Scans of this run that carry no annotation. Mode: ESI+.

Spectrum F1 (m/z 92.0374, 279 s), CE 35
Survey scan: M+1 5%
52.0190|100
65.0268|17
67.0651|6
69.8852|6
72.8771|8
73.0005|6
76.0602|7
76.0843|6
92.0374|12

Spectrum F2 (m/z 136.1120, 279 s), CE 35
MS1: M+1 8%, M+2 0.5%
121.0889|2
136.1121|100

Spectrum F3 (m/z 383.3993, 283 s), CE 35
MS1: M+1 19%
85.1140|18
128.9538|34
151.0107|16
165.1390|21
193.1251|19
193.1332|100
313.1758|34
378.9292|22

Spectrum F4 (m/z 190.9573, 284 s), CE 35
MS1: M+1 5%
85.0402|10
87.0447|3
108.9046|100
116.0710|3
117.0744|5
148.0970|2
149.9308|34
167.9414|36
190.9571|13

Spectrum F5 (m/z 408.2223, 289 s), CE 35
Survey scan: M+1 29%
95.0415|85
116.0244|89
118.9324|85
121.8887|92
176.2121|87
195.1229|100
226.8178|95
306.8991|85
310.7260|86
350.8014|82

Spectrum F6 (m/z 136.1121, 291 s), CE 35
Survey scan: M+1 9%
121.0890|2
136.1122|100

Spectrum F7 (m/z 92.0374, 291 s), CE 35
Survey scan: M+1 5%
52.0190|100
53.4064|6
57.3804|8
63.5032|6
65.0268|14
66.8319|7
69.5451|8
69.6634|7
72.6206|6
80.1192|7
86.5938|7
88.2615|6
92.0373|14

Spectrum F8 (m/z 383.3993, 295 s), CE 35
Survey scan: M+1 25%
50.9312|14
51.0581|16
63.9280|14
87.9641|15
128.9535|25
145.0856|24
193.1339|100
246.3008|17
305.1552|20
313.1755|45
364.8680|19

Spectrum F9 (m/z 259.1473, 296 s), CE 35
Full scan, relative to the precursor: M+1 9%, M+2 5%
56.0304|11
57.0707|13
91.8654|9
114.0917|100
138.9696|10
143.0852|10
161.1323|11
213.1638|16
217.1588|40
231.1742|24
241.1553|16

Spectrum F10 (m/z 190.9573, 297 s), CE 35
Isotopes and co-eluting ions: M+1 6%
85.0403|4
108.9046|100
116.0709|3
117.0742|3
149.9308|37
167.9414|37
190.9574|11

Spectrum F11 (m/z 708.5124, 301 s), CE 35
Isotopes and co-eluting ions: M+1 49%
57.0707|12
58.8924|11
114.8540|10
119.1051|13
210.9364|10
272.3009|10
284.7527|10
327.0785|38
383.1415|45
439.2027|54
495.2655|100
551.3285|33
607.3890|72
663.4531|94

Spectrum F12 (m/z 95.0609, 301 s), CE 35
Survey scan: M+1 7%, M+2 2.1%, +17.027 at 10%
53.9983|9
54.0346|30
59.0520|5
63.9567|6
67.0550|11
68.0502|7
72.0286|6
95.0609|100

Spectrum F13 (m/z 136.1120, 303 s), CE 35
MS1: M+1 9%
121.0889|2
136.1121|100

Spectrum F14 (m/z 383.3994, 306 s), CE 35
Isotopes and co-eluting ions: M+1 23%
67.0522|8
83.1172|8
128.9536|16
131.0979|8
145.0854|10
193.1338|47
213.1949|9
214.1186|100
214.1311|15
313.1751|11
335.7406|8
364.1450|8
365.2065|9
372.9893|8

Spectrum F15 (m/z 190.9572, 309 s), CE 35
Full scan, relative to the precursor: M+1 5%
108.9045|100
117.0742|3
149.9308|39
167.9414|37
190.9572|11

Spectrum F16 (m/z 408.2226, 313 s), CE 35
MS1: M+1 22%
58.1661|49
66.7796|51
93.3432|48
97.4760|43
98.3787|46
107.7493|49
114.1843|49
117.2796|45
119.3050|46
125.6392|44
233.9896|47
304.9006|63
322.9106|100
334.5706|47

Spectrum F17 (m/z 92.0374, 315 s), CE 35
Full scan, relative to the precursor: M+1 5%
52.0190|100
65.0268|25
69.9294|8
72.9400|8
72.9637|8
72.9992|8
73.0150|7
92.0374|16

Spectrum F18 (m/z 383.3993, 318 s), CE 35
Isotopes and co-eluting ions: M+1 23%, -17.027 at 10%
55.0771|11
60.0182|11
75.9415|13
128.9539|19
165.1388|15
193.1333|100
196.1696|16
214.1166|100
214.1297|81
313.1768|21
364.8675|14
365.2076|14
365.4331|13
379.2932|21

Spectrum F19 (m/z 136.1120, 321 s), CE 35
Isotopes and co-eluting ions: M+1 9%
121.0888|2
136.1121|100

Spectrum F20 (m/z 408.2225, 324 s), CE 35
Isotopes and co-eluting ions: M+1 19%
64.0478|31
89.0603|37
220.0764|100
292.8141|24
322.9102|53
327.0478|23
330.8311|26
344.2289|30
373.4336|29
378.2170|30
378.2411|24
401.0494|23

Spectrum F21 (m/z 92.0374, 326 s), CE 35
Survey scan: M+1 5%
50.2165|9
50.5520|8
52.0190|100
52.1776|9
56.3275|9
60.3950|10
61.7233|8
65.0266|27
66.5743|9
72.7107|8
72.7428|8
79.3518|9
92.0374|11

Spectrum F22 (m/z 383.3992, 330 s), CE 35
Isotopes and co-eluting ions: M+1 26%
83.0862|8
92.9572|6
193.1336|41
202.1733|6
207.1690|7
209.8305|6
214.1236|100
313.1758|12
347.8253|6

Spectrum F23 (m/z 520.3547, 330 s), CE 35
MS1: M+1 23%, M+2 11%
84.1036|13
215.1710|42
215.1841|100
227.9834|15
251.0469|51
251.3001|14
307.1097|45
328.6509|14
363.1727|66
419.2346|36
429.1905|15
475.2981|31
483.1299|16
520.3542|18

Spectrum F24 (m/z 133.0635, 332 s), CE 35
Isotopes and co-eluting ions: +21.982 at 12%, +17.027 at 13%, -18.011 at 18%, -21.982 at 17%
50.9896|75
93.0033|78
97.9559|82
105.0704|82
133.0639|100

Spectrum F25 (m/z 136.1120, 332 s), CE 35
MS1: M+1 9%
121.0889|2
136.1121|100

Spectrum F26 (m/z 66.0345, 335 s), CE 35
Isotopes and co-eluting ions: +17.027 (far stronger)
50.6753|3
54.5977|3
55.8092|3
57.5239|3
66.0345|100

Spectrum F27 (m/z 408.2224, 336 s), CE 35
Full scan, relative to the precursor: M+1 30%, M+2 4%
57.9801|7
173.0812|14
195.1216|8
199.9339|8
215.0577|100
217.1068|9
220.8172|10
379.1995|12

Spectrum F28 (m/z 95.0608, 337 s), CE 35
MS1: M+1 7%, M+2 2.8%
53.9983|13
54.0346|20
63.9690|5
67.0550|11
68.0502|9
72.0286|5
95.0609|100

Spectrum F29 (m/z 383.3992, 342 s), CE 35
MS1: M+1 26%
66.8942|8
83.0068|10
100.0703|7
145.0077|7
165.1385|10
190.1505|8
193.1334|55
214.1131|21
214.1261|100
313.1745|17
315.6952|8
365.2074|12

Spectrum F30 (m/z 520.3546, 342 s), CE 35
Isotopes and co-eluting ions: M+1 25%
57.0706|17
176.0955|12
215.1714|37
215.1842|100
251.0467|65
280.1724|14
307.1092|45
363.1720|73
388.1016|13
419.2343|26
430.1534|12
461.6513|16
475.2984|36
520.3570|28

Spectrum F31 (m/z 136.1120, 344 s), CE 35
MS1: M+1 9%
121.0889|2
136.1122|100

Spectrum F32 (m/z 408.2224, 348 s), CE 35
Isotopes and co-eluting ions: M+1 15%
75.9482|17
75.9627|15
99.0443|15
168.9328|15
194.2422|17
215.0541|100
215.0674|88
314.2724|15

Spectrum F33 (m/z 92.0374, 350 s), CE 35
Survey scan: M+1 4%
52.0190|100
65.0268|25
66.0220|7
72.8849|7
72.9277|8
86.9886|6
92.0373|15

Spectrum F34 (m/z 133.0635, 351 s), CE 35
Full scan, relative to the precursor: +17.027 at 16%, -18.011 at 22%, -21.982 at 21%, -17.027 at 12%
51.0242|74
82.8968|86
88.0221|100
125.9552|90
133.0636|99

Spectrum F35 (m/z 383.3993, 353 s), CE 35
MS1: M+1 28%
79.1037|13
128.9540|20
142.1126|14
145.0863|15
165.1602|12
193.1334|100
264.8785|12
271.1512|13
313.1758|27
365.2078|14

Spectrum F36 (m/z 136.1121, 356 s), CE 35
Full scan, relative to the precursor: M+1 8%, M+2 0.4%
121.0889|2
136.1122|100

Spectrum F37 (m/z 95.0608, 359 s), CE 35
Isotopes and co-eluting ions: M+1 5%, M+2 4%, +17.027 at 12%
53.9982|12
54.0346|32
67.0550|9
68.0502|11
77.9926|6
95.0609|100

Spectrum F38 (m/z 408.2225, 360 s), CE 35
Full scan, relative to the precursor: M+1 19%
78.9931|14
128.8420|14
189.9752|15
192.1794|17
215.0537|100
215.0670|61
226.9146|17
240.2886|15
276.0303|17
322.9110|27
379.3528|18

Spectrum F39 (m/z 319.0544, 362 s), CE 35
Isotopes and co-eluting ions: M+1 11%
73.0780|2
95.0861|4
112.0736|9
116.8797|2
132.9698|3
144.9931|33
152.8389|2
163.0037|3
226.8180|3
234.0772|100
258.2695|2

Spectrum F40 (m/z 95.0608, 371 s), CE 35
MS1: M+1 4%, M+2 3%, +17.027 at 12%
51.0087|4
53.9983|9
54.0346|23
67.0550|13
68.0503|13
75.0800|4
76.0560|4
76.0587|4
82.9513|4
95.0608|100

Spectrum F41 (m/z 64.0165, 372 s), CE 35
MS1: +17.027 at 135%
53.5254|79
54.9014|73
64.0190|100

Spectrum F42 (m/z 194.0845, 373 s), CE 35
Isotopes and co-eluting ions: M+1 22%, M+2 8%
56.0503|2
58.0659|5
59.0499|2
71.0736|6
72.0815|65
123.0113|21
135.0442|16
141.0218|4
147.0805|15
148.1123|2
149.0597|2
194.0847|100

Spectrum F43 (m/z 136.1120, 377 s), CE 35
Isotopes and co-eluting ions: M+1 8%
121.0888|2
136.1121|100

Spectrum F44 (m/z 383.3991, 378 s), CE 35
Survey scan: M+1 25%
53.0321|15
72.9511|16
76.0104|16
178.1031|18
193.1336|100
196.1701|20
272.2093|17
313.1749|39

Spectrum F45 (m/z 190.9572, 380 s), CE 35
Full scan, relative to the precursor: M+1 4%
108.9045|100
117.0741|3
149.9307|40
167.9413|39
190.9572|10

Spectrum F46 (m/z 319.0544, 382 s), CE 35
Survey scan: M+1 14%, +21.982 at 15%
62.8919|2
72.8916|2
76.9958|2
101.1400|2
112.0737|8
128.9541|3
144.9931|27
204.2056|2
214.1236|37
234.0770|100
289.7411|3
301.9989|5

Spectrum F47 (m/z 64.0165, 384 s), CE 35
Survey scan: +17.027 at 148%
64.0190|100
64.1555|58

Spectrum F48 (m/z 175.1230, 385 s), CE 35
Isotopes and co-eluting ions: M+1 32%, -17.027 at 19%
55.9926|2
72.0815|5
76.0413|2
87.0446|4
94.8893|2
113.0597|2
129.1344|4
146.0831|3
160.0998|3
175.1230|100

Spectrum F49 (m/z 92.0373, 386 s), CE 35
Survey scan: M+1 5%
51.9841|7
52.0190|100
57.0192|8
65.0267|22
66.0219|9
69.8826|8
79.1067|9
81.0300|7
87.0197|8
92.0373|14

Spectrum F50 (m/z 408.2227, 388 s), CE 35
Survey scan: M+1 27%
56.9803|57
101.0871|61
107.0701|68
195.1225|99
203.7628|53
221.9758|59
253.9676|65
310.8458|59
322.9097|100

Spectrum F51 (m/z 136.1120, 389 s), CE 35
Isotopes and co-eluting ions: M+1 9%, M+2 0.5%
121.0888|2
136.1122|100

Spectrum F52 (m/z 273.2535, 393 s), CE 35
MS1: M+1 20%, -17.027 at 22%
96.1286|57
113.9543|62
138.8435|64
148.0344|68
148.1477|61
228.1956|100

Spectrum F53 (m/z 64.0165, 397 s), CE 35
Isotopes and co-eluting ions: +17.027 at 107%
50.0068|50
55.7662|55
61.4317|45
64.0189|100

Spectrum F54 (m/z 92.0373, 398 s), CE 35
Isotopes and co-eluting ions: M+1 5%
52.0190|100
65.0267|20
73.0862|7
92.0373|12

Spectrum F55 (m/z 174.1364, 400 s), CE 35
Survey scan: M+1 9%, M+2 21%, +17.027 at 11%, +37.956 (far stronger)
127.1248|16
128.1311|100
174.1366|9

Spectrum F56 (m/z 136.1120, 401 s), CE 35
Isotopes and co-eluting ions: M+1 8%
121.0890|2
136.1121|100

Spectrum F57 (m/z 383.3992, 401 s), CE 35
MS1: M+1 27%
98.0829|15
127.0749|16
128.9536|40
145.0854|17
177.0600|16
193.1335|100
224.8118|17
227.8763|16
236.1216|16
253.8130|16
254.1102|19
307.3383|17
313.1770|36
354.9982|16

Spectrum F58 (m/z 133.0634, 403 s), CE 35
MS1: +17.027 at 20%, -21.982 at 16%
111.8755|72
133.0637|100

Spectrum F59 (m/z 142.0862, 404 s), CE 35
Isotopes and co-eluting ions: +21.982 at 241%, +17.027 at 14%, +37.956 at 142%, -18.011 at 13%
96.0813|41
121.1193|20
123.0107|24
142.0864|100

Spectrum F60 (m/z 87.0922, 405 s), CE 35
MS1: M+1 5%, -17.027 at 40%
53.0393|3
58.0658|4
70.0658|100
87.0922|32

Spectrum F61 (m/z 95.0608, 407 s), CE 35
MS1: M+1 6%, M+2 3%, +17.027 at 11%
53.9983|8
54.0346|17
56.0841|3
60.9570|4
66.9352|4
67.0550|10
68.0503|12
75.9620|4
77.9925|5
95.0609|100

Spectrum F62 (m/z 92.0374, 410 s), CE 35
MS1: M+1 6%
52.0190|100
54.7774|9
65.0268|19
73.1932|7
79.7535|8
86.8580|7

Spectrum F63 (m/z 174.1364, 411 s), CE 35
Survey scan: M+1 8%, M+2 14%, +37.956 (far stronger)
127.1248|17
128.1311|100
137.0867|2
174.1366|9

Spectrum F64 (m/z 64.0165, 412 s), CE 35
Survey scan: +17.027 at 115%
57.5944|57
64.0190|100

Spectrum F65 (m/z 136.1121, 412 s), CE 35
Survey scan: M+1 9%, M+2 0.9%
121.0889|2
136.1121|100

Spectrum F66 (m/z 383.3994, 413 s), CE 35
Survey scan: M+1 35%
77.0612|18
128.8372|18
128.9537|46
131.1223|19
165.1389|24
172.9206|21
193.1333|100
213.1966|22
218.7557|66
313.1757|34
343.8510|20

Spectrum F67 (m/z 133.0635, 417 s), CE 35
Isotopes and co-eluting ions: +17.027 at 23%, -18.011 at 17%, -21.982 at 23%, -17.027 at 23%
62.0694|94
71.9689|82
95.1076|91
105.0702|100

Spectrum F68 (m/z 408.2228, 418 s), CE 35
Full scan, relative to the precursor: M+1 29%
66.9160|72
66.9930|59
86.9650|58
99.9109|66
122.0661|69
217.2429|65
281.8147|68
317.8055|63
322.9092|100
333.3197|60
386.1072|57
405.8434|60

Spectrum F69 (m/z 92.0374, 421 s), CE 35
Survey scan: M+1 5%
52.0190|100
65.0267|19
69.9403|8
72.9505|7
92.0374|17

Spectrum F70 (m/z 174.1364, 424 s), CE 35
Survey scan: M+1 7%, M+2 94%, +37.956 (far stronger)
127.1250|18
128.1312|100
137.0869|3
138.0934|2
156.1022|2
174.1366|11

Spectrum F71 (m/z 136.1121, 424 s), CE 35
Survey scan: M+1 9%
121.0888|2
136.1121|100

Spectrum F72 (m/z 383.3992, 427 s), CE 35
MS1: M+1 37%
59.9107|16
61.9857|17
62.9824|25
104.0239|18
123.8937|21
128.9537|56
143.9383|22
145.0394|19
165.1389|24
193.1335|100
256.1459|20
313.1753|52

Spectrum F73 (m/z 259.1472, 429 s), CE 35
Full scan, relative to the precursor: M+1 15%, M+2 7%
57.0707|63
72.9970|36
73.0121|43
73.0525|34
114.0915|88
140.9592|67
173.1322|45
175.1119|43
175.8895|36
182.8092|34
213.1637|44
217.1583|83
221.1525|100
231.1745|81

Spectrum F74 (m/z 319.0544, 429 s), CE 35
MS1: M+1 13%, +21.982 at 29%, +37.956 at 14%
67.0960|3
75.9296|3
111.0774|3
112.0737|7
128.9537|11
144.9930|32
157.0188|4
218.0090|16
234.0771|100
301.9781|5

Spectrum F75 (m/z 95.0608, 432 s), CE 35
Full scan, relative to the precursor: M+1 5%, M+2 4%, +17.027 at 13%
53.9982|10
54.0346|19
62.9374|4
67.0550|7
68.0502|12
72.0283|3
80.0221|4
82.8794|3
95.0609|100

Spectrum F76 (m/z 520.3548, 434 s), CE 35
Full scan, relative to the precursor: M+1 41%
66.8980|46
66.9344|44
203.0791|41
226.8369|59
251.0467|100
307.1095|69
363.1711|89
419.2349|77
475.2982|59

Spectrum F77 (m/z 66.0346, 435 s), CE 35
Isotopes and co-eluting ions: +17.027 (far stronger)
50.1492|2
51.1980|3
52.0604|3
52.7609|3
53.2184|2
66.0346|100

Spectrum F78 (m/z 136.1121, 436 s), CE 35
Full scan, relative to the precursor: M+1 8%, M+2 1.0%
121.0888|2
136.1121|100

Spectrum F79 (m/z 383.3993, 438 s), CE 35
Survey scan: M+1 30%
62.9825|20
83.0487|16
93.9065|17
127.9027|18
128.9537|81
129.1055|17
193.1338|100
196.1692|27
242.1274|18
313.1754|29
367.1802|22

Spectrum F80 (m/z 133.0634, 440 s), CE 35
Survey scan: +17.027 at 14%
72.0815|100
87.1004|87
105.0702|67
120.1023|74
120.1475|80
131.1424|67
133.0642|78

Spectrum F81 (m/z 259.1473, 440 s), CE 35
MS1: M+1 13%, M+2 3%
69.9949|39
73.0885|45
129.8937|36
133.1012|66
146.8646|38
175.1119|42
177.7859|42
181.8063|37
213.1637|52
217.1588|83
221.1449|100

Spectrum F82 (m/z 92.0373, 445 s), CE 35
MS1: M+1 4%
52.0190|100
64.0796|5
65.0267|14
70.0892|5
92.0374|17

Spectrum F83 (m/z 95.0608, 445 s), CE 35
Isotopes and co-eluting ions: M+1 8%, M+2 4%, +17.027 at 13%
53.9983|9
54.0347|12
67.0550|6
68.0502|12
72.0287|4
86.9615|3
95.0609|100

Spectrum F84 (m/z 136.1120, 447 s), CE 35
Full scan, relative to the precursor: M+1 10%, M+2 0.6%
121.0889|2
136.1122|100

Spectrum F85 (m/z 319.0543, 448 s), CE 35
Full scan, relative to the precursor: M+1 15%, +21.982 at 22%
112.0736|8
128.9536|11
144.9932|29
158.9943|3
214.1208|41
234.0771|100
236.0167|3
273.2487|4

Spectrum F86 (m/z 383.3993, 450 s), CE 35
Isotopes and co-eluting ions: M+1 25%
62.9825|30
80.0733|19
128.9538|100
193.1337|100
226.8333|19
248.7277|22
276.7355|21
313.1776|34
364.8658|26

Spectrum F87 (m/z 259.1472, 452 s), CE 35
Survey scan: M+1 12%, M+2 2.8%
50.9957|36
64.0837|44
137.8739|40
156.1023|49
171.1171|39
199.1487|50
217.1587|100
221.1460|85
221.1572|71
231.1749|67
240.7417|51
247.0937|40

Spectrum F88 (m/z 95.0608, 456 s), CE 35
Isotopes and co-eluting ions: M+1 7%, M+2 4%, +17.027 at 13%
53.9983|9
54.0346|12
59.0346|3
67.0549|10
68.0502|12
72.0287|4
75.9454|3
77.9926|4
83.0779|3
90.8910|4
95.0609|100

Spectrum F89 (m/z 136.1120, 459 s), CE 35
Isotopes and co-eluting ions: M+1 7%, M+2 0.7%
121.0889|2
136.1121|100

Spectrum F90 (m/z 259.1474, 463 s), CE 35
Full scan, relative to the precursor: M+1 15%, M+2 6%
57.0706|19
60.9113|16
75.9055|18
82.9643|19
141.1013|18
153.9953|20
174.0137|100
189.1277|23
211.9537|17
213.1634|15
217.1592|39
220.8142|16
231.1742|28

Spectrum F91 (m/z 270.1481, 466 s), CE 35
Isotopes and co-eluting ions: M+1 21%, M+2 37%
97.8616|9
128.9537|26
139.0611|7
144.9274|51
166.8778|9
184.8891|58
212.0952|100
226.8318|9
267.1926|7
270.1490|8

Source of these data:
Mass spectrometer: Q Exactive
Method: HILIC positive mode DDA
Run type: blank
Study: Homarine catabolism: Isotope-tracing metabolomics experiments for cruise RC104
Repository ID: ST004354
